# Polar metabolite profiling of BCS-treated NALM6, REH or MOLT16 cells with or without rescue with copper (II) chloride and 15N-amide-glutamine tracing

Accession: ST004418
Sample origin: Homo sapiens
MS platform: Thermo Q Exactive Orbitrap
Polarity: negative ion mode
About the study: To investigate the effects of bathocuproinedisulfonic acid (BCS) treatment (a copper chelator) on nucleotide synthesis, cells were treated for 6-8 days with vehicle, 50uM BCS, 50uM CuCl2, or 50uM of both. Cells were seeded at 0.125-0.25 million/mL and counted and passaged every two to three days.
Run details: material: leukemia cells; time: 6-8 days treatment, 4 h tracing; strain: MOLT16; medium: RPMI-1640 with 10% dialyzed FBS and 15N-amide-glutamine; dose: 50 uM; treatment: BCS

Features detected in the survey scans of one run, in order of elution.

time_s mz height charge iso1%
550 394.945 3.2e5 - -
550 346.047 2.4e5 - -
550 553.117 2.2e5 - -
551 83.014 1.2e6 - -
551 157.016 1.0e6 - -
551 272.090 9.8e5 - -
551 300.040 9.5e5 1 5
551 369.004 4.9e5 1 8
551 317.052 4.7e5 - -
551 260.993 4.6e5 - -
551 380.056 4.5e5 - -
551 608.162 3.7e5 - -
551 394.017 3.6e5 - -
551 309.916 3.2e5 - -
553 359.059 1.6e6 - -
553 571.054 6.0e5 1 9
553 230.067 5.5e5 - -
553 274.057 5.4e5 - -
553 327.033 5.2e5 - -
553 431.076 5.2e5 - -
553 441.089 3.9e5 - -
554 231.063 1.5e6 - -
554 351.036 1.3e6 - -
554 88.012 1.1e6 - -
554 359.027 1.1e6 - -
554 353.994 7.3e5 - -
554 72.993 7.0e5 - -
554 565.037 5.6e5 - -
554 647.140 4.7e5 - -
554 432.129 4.5e5 - -
556 375.003 1.6e6 - -
556 73.029 1.3e6 - -
556 174.780 1.2e6 - -
556 201.022 1.1e6 - -
556 393.014 1.0e6 - -
556 350.050 6.9e5 - -
556 471.106 5.2e5 - -
556 333.068 5.1e5 - -
556 543.061 4.6e5 - -
557 351.080 6.2e5 - -
557 283.265 4.7e5 - -
558 570.998 9.4e5 1 49
558 376.006 1.8e5 - -
559 361.048 1.5e6 - -
559 131.037 1.4e6 - -
559 117.010 1.1e6 - -
560 170.011 1.9e6 - -
560 437.021 9.1e5 - -
560 349.042 8.9e5 - -
560 608.943 6.7e5 - -
560 454.158 5.5e5 1 13
562 389.014 1.4e6 - -
562 176.091 1.2e6 - -
562 341.073 7.1e5 - -
562 262.057 6.3e5 - -
562 550.060 5.6e5 - -
562 494.081 4.2e5 - -
563 423.080 1.9e5 1 17
563 607.939 1.3e6 - -
563 229.977 1.2e6 - -
563 409.100 1.0e6 - -
563 437.106 9.2e5 - -
563 374.054 7.1e5 - -
563 354.066 5.7e5 - -
563 341.110 4.9e5 - -
563 375.016 4.4e5 - -
563 397.111 4.2e5 - -
563 346.042 4.1e5 - -
564 445.092 2.1e5 1 21
565 253.003 2.0e6 - -
565 131.048 1.9e6 - -
565 392.065 1.0e6 - -
565 332.076 1.0e6 - -
565 549.060 9.9e5 - -
565 88.012 8.3e5 - -
565 259.985 6.7e5 - -
565 234.992 6.2e5 - -
565 682.129 5.9e5 - -
565 394.946 5.2e5 - -
565 459.088 5.0e5 - -
565 309.046 4.0e5 - -
566 327.048 1.9e6 - -
566 242.177 6.8e5 - -
566 146.019 5.7e5 - -
567 359.067 2.0e5 - -
567 265.020 5.7e5 - -
567 348.058 5.1e5 - -
567 551.072 4.2e5 - -
567 117.010 3.8e5 - -
567 303.037 3.5e5 - -
569 513.122 2.1e5 1 19
569 359.021 1.7e5 - -
569 83.014 1.3e6 - -
569 201.022 9.4e5 - -
569 381.982 8.4e5 - -
569 335.044 8.0e5 - -
569 72.993 5.0e5 - -
569 293.052 4.9e5 - -
569 390.017 4.0e5 - -
569 329.055 3.9e5 - -
570 175.006 2.2e6 - -
570 337.090 1.4e6 1 6
570 351.041 1.4e6 - -
570 135.058 9.5e5 - -
570 359.027 8.7e5 - -
570 254.992 8.2e5 - -
570 431.095 8.0e5 - -
570 535.077 7.6e5 - -
570 291.073 7.0e5 1 7
570 468.101 6.1e5 1 35
570 490.085 5.1e5 - -
570 128.009 4.8e5 - -
570 328.051 3.6e5 - -
570 503.082 3.5e5 1 22
570 683.134 2.6e5 - -
572 292.068 1.9e6 1 15
572 496.095 8.1e5 - -
572 255.063 7.9e5 - -
572 489.070 7.1e5 - -
572 505.065 4.8e5 - -
572 396.971 4.6e5 - -
572 242.068 4.6e5 - -
572 467.117 4.4e5 - -
572 507.081 3.8e5 - -
572 229.047 3.8e5 - -
572 395.054 3.5e5 - -
572 273.073 3.4e5 - -
572 259.978 3.3e5 - -
572 256.237 3.3e5 - -
572 450.090 2.9e5 - -
572 453.090 2.8e5 - -
572 367.029 2.8e5 - -
572 295.068 2.4e5 - -
573 339.058 1.0e6 - -
573 175.040 2.1e6 - -
573 321.047 2.0e6 - -
573 130.016 7.5e5 - -
573 461.075 6.4e5 - -
573 407.013 4.6e5 - -
573 360.027 3.6e5 - -
573 259.058 3.5e5 - -
573 447.060 2.6e5 - -
573 389.084 2.5e5 - -
573 278.053 2.5e5 - -
573 408.079 2.3e5 - -
573 335.075 2.3e5 - -
573 307.057 2.1e5 - -
573 275.089 2.0e5 - -
573 488.074 2.0e5 - -
573 521.091 2.0e5 - -
575 534.124 1.8e6 - -
575 247.047 1.2e6 - -
575 278.060 8.6e5 1 29
575 322.078 5.0e5 - -
575 231.052 4.9e5 - -
575 262.057 3.9e5 - -
575 169.016 3.8e5 - -
575 263.041 3.7e5 - -
575 259.047 3.3e5 - -
575 390.999 2.7e5 - -
576 130.024 1.9e6 - -
576 229.977 1.6e6 - -
576 392.053 1.3e6 - -
576 390.082 9.8e5 1 35
576 161.011 7.4e5 - -
576 389.034 6.7e5 - -
576 317.033 5.5e5 1 8
576 154.016 5.1e5 - -
576 408.060 5.1e5 - -
576 477.070 4.6e5 - -
576 265.021 4.5e5 - -
576 249.062 3.9e5 - -
576 251.042 3.4e5 - -
576 535.028 3.2e5 - -
576 567.031 2.9e5 - -
576 384.079 2.9e5 - -
576 348.046 2.3e5 - -
576 340.061 2.3e5 - -
576 460.079 2.3e5 - -
576 322.050 2.2e5 - -
576 233.031 2.0e5 - -
576 333.078 1.8e5 - -
576 481.085 1.8e5 - -
576 361.101 1.7e5 - -
576 333.028 1.6e5 - -
576 391.069 1.6e5 - -
576 336.058 1.6e5 - -
576 362.111 1.6e5 - -
576 320.082 1.6e5 - -
576 407.084 1.5e5 - -
577 327.034 4.1e5 - -
578 152.061 1.7e6 - -
578 104.036 1.5e6 - -
578 102.057 1.3e6 - -
578 168.029 9.5e5 - -
578 210.035 7.0e5 - -
578 344.061 6.7e5 - -
578 208.047 5.3e5 - -
578 197.008 5.0e5 - -
578 535.127 3.2e5 - -
578 358.091 3.0e5 - -
578 153.021 2.8e5 - -
578 407.045 2.2e5 - -
578 201.041 2.2e5 - -
578 370.060 2.1e5 - -
578 351.040 1.9e5 - -
578 505.145 1.8e5 - -
578 410.103 1.8e5 - -
578 281.052 1.7e5 - -
578 258.063 1.6e5 - -
578 306.009 1.5e5 - -
578 344.048 1.4e5 - -
578 315.082 1.4e5 - -
579 550.119 7.1e5 1 28
579 332.063 2.0e5 - -
579 472.056 1.6e5 - -
579 393.069 1.5e5 - -
579 74.025 7.6e5 - -
579 381.049 6.0e5 - -
579 191.012 4.0e5 - -
579 157.125 3.8e5 - -
579 147.044 3.7e5 - -
579 319.049 3.1e5 - -
579 125.026 2.7e5 - -
579 568.130 2.7e5 - -
579 321.083 2.7e5 - -
579 362.042 2.6e5 - -
579 276.073 2.6e5 - -
579 185.970 2.4e5 - -
579 428.058 2.2e5 - -
579 163.075 2.2e5 - -
579 290.052 1.9e5 - -
579 367.242 1.4e5 - -
580 337.042 4.4e5 - -
580 168.014 3.4e5 - -
580 129.032 2.3e5 - -
580 165.068 2.0e5 - -
580 166.045 1.9e5 - -
580 331.049 1.7e5 - -
580 542.102 1.6e5 1 57
580 467.086 1.5e5 - -
580 333.047 1.5e5 - -
582 409.009 2.6e5 - -
582 182.011 2.0e6 - -
582 96.970 1.9e6 - -
582 182.060 1.9e6 - -
582 589.027 4.5e5 1 28
582 287.041 3.1e5 - -
582 118.016 2.6e5 - -
582 216.052 2.4e5 - -
582 329.113 2.3e5 - -
582 405.029 2.2e5 - -
582 453.016 1.9e5 - -
582 383.066 1.7e5 - -
582 523.076 1.6e5 - -
582 230.981 1.6e5 - -
582 387.057 1.4e5 - -
583 396.999 1.6e6 - -
583 515.116 1.4e5 - -
583 309.019 1.8e6 1 13
583 244.060 1.2e6 - -
583 573.032 9.5e5 1 26
583 134.049 5.1e5 - -
583 405.068 3.5e5 - -
583 191.030 3.3e5 - -
583 78.959 3.1e5 - -
583 168.045 2.8e5 - -
583 156.014 2.8e5 - -
583 353.009 2.7e5 - -
583 152.013 1.9e5 - -
583 115.078 1.7e5 - -
583 217.017 1.6e5 - -
583 343.092 1.5e5 - -
583 486.101 1.5e5 - -
583 389.053 1.5e5 - -
585 427.054 1.4e6 - -
585 426.058 3.3e5 - -
585 262.018 2.3e5 - -
585 380.052 1.5e5 - -
585 257.982 1.8e6 1 10
585 366.068 1.2e6 1 12
585 381.049 6.9e5 - -
585 335.043 6.6e5 - -
585 138.988 2.9e5 - -
585 353.054 2.2e5 - -
585 189.005 2.2e5 - -
585 154.029 2.2e5 - -
585 81.046 2.1e5 - -
585 407.064 2.0e5 - -
585 380.065 1.7e5 - -
585 334.048 1.5e5 - -
585 278.003 1.5e5 - -
585 345.028 1.5e5 - -
585 112.014 1.5e5 - -
585 123.010 1.4e5 - -
586 278.999 4.5e5 - -
586 398.003 3.1e5 - -
586 98.025 3.1e5 - -
586 352.089 1.8e5 - -
586 233.031 1.7e5 - -
586 330.045 1.5e5 - -
587 339.960 4.5e5 - -
587 503.077 1.4e5 - -
588 294.084 7.0e5 1 14
588 324.066 3.2e5 - -
588 130.053 2.4e5 - -
588 98.967 2.3e5 - -
588 686.122 2.2e5 - -
588 350.074 2.1e5 - -
588 122.987 1.9e5 - -
588 471.027 1.7e5 - -
588 227.203 1.6e5 - -
588 140.037 1.6e5 - -
588 171.141 1.4e5 - -
589 300.050 2.4e5 - -
589 137.042 1.8e6 - -
589 118.053 7.8e5 - -
589 361.023 6.3e5 1 16
589 374.085 4.5e5 - -
589 318.047 2.0e5 - -
589 174.014 1.6e5 - -
589 248.042 1.5e5 - -
589 136.035 1.5e5 - -
591 76.970 6.3e5 - -
591 88.004 4.4e5 - -
591 181.063 3.3e5 - -
591 123.058 3.2e5 - -
591 88.041 2.8e5 - -
591 109.042 2.2e5 - -
591 116.985 2.1e5 - -
591 108.005 2.0e5 - -
591 139.005 2.0e5 - -
591 308.069 1.8e5 - -
591 190.074 1.5e5 - -
592 327.048 1.1e6 - -
592 88.988 8.2e5 - -
592 175.086 7.0e5 - -
592 525.038 5.4e5 - -
592 558.066 3.3e5 - -
592 91.022 3.2e5 - -
592 569.013 3.0e5 1 16
592 166.056 2.7e5 - -
592 162.042 2.7e5 - -
592 153.069 2.7e5 - -
592 153.032 2.4e5 - -
592 225.053 2.3e5 - -
592 171.031 2.0e5 - -
592 116.037 1.9e5 - -
592 152.982 1.8e5 - -
592 566.980 1.8e5 - -
593 307.065 2.3e6 - -
593 319.079 8.5e5 - -
593 369.021 2.1e5 - -
594 251.024 1.4e6 - -
594 335.063 5.8e5 - -
594 338.074 4.3e5 1 22
594 114.021 4.1e5 - -
594 150.045 3.6e5 - -
594 197.058 3.2e5 - -
594 697.052 2.7e5 - -
594 197.978 2.6e5 - -
594 102.020 2.5e5 - -
594 248.091 2.5e5 - -
594 154.997 2.1e5 - -
594 152.997 1.9e5 - -
594 244.047 1.4e5 - -
594 260.072 1.4e5 - -
595 78.959 7.9e5 - -
595 126.021 4.7e5 - -
595 348.042 4.5e5 - -
595 678.074 2.7e5 - -
595 192.989 2.6e5 - -
595 499.062 2.5e5 1 31
595 362.054 2.4e5 - -
595 304.044 1.8e5 - -
595 328.051 1.7e5 - -
595 226.084 1.7e5 - -
595 142.016 1.5e5 - -
595 248.984 1.5e5 - -
596 675.070 1.7e6 1 26
596 343.021 1.6e6 1 6
596 259.058 7.3e5 1 15
597 385.016 4.7e5 - -
597 96.978 3.2e5 - -
597 251.526 3.0e5 - -
597 336.071 2.4e5 - -
597 179.048 2.1e5 - -
597 290.100 1.8e5 - -
597 463.098 1.5e5 - -
598 71.014 7.9e5 - -
598 247.094 5.9e5 - -
598 72.993 5.9e5 - -
598 175.088 5.0e5 - -
598 144.032 3.9e5 - -
598 151.053 3.6e5 - -
598 336.106 3.3e5 1 19
598 359.063 3.0e5 - -
598 396.971 3.0e5 - -
598 371.020 2.1e5 - -
598 198.987 2.0e5 - -
